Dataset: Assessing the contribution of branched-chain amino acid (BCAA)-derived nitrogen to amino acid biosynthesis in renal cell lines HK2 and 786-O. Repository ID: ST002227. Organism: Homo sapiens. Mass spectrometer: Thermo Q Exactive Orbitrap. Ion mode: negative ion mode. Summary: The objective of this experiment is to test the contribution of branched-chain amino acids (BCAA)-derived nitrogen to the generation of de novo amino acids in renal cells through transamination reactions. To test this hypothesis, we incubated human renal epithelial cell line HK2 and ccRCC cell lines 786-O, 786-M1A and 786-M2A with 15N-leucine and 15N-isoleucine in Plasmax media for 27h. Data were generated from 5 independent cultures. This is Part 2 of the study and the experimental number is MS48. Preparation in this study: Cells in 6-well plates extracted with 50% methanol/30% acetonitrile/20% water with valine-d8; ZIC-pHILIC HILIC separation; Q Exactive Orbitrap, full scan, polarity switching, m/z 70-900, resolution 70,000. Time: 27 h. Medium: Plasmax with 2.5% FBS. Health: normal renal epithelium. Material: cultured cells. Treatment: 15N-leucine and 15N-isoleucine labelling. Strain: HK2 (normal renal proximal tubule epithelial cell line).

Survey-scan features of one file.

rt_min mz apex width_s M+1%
1.03 114.901 5.7e4 71 -
1.05 173.957 3.0e5 79 -
1.05 76.970 2.0e5 8 -
1.05 160.849 7.7e4 75 -
1.05 234.921 5.7e4 72 -
1.07 115.040 1.6e5 7 -
1.09 155.946 5.7e4 75 -
1.18 84.009 3.6e5 15 -
1.18 207.829 1.0e5 75 -
1.18 233.924 9.7e4 72 -
1.20 85.029 2.5e5 9 -
1.22 203.834 2.1e5 75 -
1.24 212.834 2.3e5 79 -
1.26 216.830 1.1e5 80 -
1.26 310.901 6.8e4 75 -
1.31 116.928 7.5e5 57 -
1.31 170.996 4.3e5 72 -
1.33 273.127 1.6e5 9 -
1.33 219.166 1.0e5 30 -
1.35 745.502 4.2e5 9 -
1.35 647.247 3.7e5 5 -
1.35 661.438 1.6e5 8 54
1.35 465.303 9.5e4 6 -
1.35 411.089 6.1e4 5 -
1.37 421.226 9.6e5 8 22
1.37 489.276 3.3e5 9 33
1.37 732.481 2.7e5 8 51
1.37 397.226 2.2e5 10 -
1.37 534.261 1.6e5 8 -
1.37 116.934 1.3e5 99 -
1.37 441.251 1.2e5 8 -
1.37 337.205 1.0e5 9 -
1.37 507.368 9.7e4 10 -
1.37 485.278 9.0e4 6 -
1.37 511.354 8.3e4 8 -
1.37 469.308 7.3e4 5 -
1.37 118.323 7.2e4 5 -
1.37 719.486 6.8e4 8 -
1.37 458.256 6.5e4 5 -
1.39 339.199 7.1e5 9 19
1.39 309.173 5.8e5 12 18
1.39 353.200 4.0e5 9 19
1.39 433.140 3.1e5 9 28
1.39 127.897 2.3e5 37 -
1.39 279.163 1.5e5 9 -
1.39 434.236 9.4e4 8 -
1.39 299.131 9.2e4 6 -
1.39 628.323 9.1e4 10 -
1.39 437.244 7.4e4 5 -
1.39 381.231 7.3e4 6 -
1.39 459.230 7.3e4 8 -
1.39 478.199 6.9e4 6 -
1.39 462.204 6.7e4 6 -
1.39 718.416 6.5e4 6 -
1.39 614.307 6.4e4 8 -
1.39 365.342 6.3e4 6 -
1.39 531.404 5.8e4 5 -
1.41 746.512 1.0e6 11 72
1.41 722.512 9.2e5 13 47
1.41 250.144 9.0e5 13 16
1.41 700.527 4.0e5 13 43
1.41 740.523 3.9e5 11 52
1.41 688.491 2.8e5 11 42
1.41 449.135 2.7e5 13 22
1.41 269.248 2.4e5 10 -
1.41 354.246 2.2e5 9 39
1.41 738.508 2.1e5 9 45
1.41 341.187 1.8e5 8 -
1.41 671.416 1.3e5 9 54
1.41 388.252 1.3e5 12 -
1.41 327.232 1.2e5 10 -
1.41 231.175 9.9e4 13 -
1.41 549.415 7.8e4 9 -
1.41 279.232 7.3e4 11 -
1.41 358.242 6.5e4 9 -
1.41 317.139 6.2e4 8 -
1.44 716.523 9.2e5 13 41
1.44 714.507 8.7e5 13 51
1.44 269.131 7.8e5 9 16
1.44 720.496 4.3e5 13 42
1.44 132.867 3.5e5 32 -
1.44 299.258 2.7e5 9 -
1.44 253.217 2.2e5 9 -
1.44 509.288 2.0e5 9 23
1.44 328.231 1.8e5 10 -
1.44 257.175 1.8e5 8 -
1.44 698.512 1.7e5 10 -
1.44 337.054 1.7e5 10 -
1.44 687.411 1.5e5 8 46
1.44 312.075 1.5e5 8 -
1.44 329.233 1.3e5 11 -
1.44 728.522 1.3e5 14 55
1.44 736.491 1.2e5 9 -
1.44 407.149 1.2e5 9 -
1.44 389.138 1.2e5 9 -
1.44 325.157 1.1e5 8 -
1.44 223.798 1.0e5 26 -
1.44 285.207 1.0e5 9 -
1.44 536.504 1.0e5 10 -
1.44 309.279 9.9e4 13 -
1.44 307.155 9.6e4 15 -
1.44 305.188 9.3e4 5 -
1.44 357.183 8.5e4 6 -
1.44 291.199 8.5e4 8 -
1.44 672.496 8.4e4 15 -
1.44 377.139 8.3e4 6 -
1.44 389.254 8.2e4 9 -
1.44 279.127 7.9e4 6 -
1.44 730.537 7.8e4 10 -
1.44 635.479 7.6e4 5 -
1.44 333.089 7.3e4 5 -
1.44 303.232 7.3e4 9 -
1.44 490.255 6.5e4 6 -
1.44 390.134 6.2e4 8 -
1.44 225.795 6.0e4 28 -
1.44 357.264 5.9e4 5 -
1.44 329.248 5.7e4 6 -
1.46 313.078 8.6e5 11 19
1.46 121.029 8.6e5 36 -
1.46 277.144 8.2e5 9 17
1.46 349.144 6.9e5 10 27
1.46 125.900 4.7e5 10 -
1.46 291.079 4.2e5 9 16
1.46 420.145 3.7e5 11 32
1.46 599.358 3.5e5 10 45
1.46 379.154 3.4e5 10 30
1.46 363.160 2.9e5 10 20
1.46 241.217 2.9e5 10 -
1.46 673.480 2.8e5 13 47
1.46 277.180 2.7e5 10 -
1.46 699.494 2.3e5 17 43
1.46 271.227 2.0e5 9 -
1.46 269.211 1.8e5 8 -
1.46 313.238 1.8e5 9 -
1.46 653.405 1.6e5 11 -
1.46 373.143 1.6e5 18 -
1.46 447.063 1.3e5 9 -
1.46 241.087 1.3e5 9 -
1.46 284.222 1.2e5 9 -
1.46 248.079 1.2e5 10 -
1.46 236.105 1.1e5 10 -
1.46 283.146 1.1e5 6 -
1.46 418.129 1.1e5 18 -
1.46 213.185 1.1e5 19 -
1.46 345.228 1.0e5 10 -
1.46 391.153 1.0e5 18 -
1.46 393.134 9.2e4 8 -
1.46 451.306 9.0e4 8 -
1.46 323.128 9.0e4 5 -
1.46 267.232 8.9e4 6 -
1.46 712.492 8.8e4 6 -
1.46 221.800 8.7e4 23 -
1.46 309.153 8.0e4 6 -
1.46 577.356 7.8e4 8 -
1.46 697.480 7.2e4 6 -
1.46 287.105 6.1e4 5 -
1.46 702.506 6.0e4 6 -
1.48 199.170 6.8e5 11 16
1.48 357.149 5.3e5 10 27
1.48 402.134 3.5e5 11 32
1.48 244.137 3.1e5 8 28
1.48 726.544 2.5e5 14 50
1.48 671.464 2.0e5 15 44
1.48 239.129 1.9e5 13 -
1.48 451.150 1.8e5 22 -
1.48 373.044 1.7e5 11 -
1.48 298.071 1.7e5 9 -
1.48 645.449 1.5e5 13 49
1.48 136.863 1.2e5 19 -
1.48 195.069 1.2e5 8 -
1.48 315.253 1.1e5 9 -
1.48 311.222 1.0e5 6 -
1.48 195.138 9.9e4 10 -
1.48 225.071 9.6e4 5 -
1.48 371.065 9.4e4 18 -
1.48 311.150 9.2e4 9 -
1.48 686.476 8.7e4 9 -
1.48 295.154 8.6e4 12 -
1.48 386.139 8.4e4 9 -
1.48 333.149 8.3e4 9 -
1.48 364.151 8.2e4 6 -
1.48 330.171 8.1e4 24 -
1.48 329.154 7.9e4 12 -
1.48 311.098 7.5e4 9 -
1.48 311.128 7.5e4 10 -
1.48 410.156 7.0e4 5 -
1.50 291.042 2.8e5 8 -
1.50 372.160 2.7e5 15 -
1.50 295.133 2.6e5 9 -
1.50 378.166 2.4e5 9 -
1.50 698.557 2.1e5 11 56
1.50 423.238 1.9e5 15 -
1.50 223.110 1.7e5 8 -
1.50 325.165 1.5e5 9 -
1.50 351.123 1.2e5 9 -
1.50 285.134 1.1e5 13 -
1.50 373.165 1.1e5 15 -
1.50 305.175 8.4e4 22 -
1.50 224.027 8.4e4 17 -
1.50 522.283 8.3e4 8 -
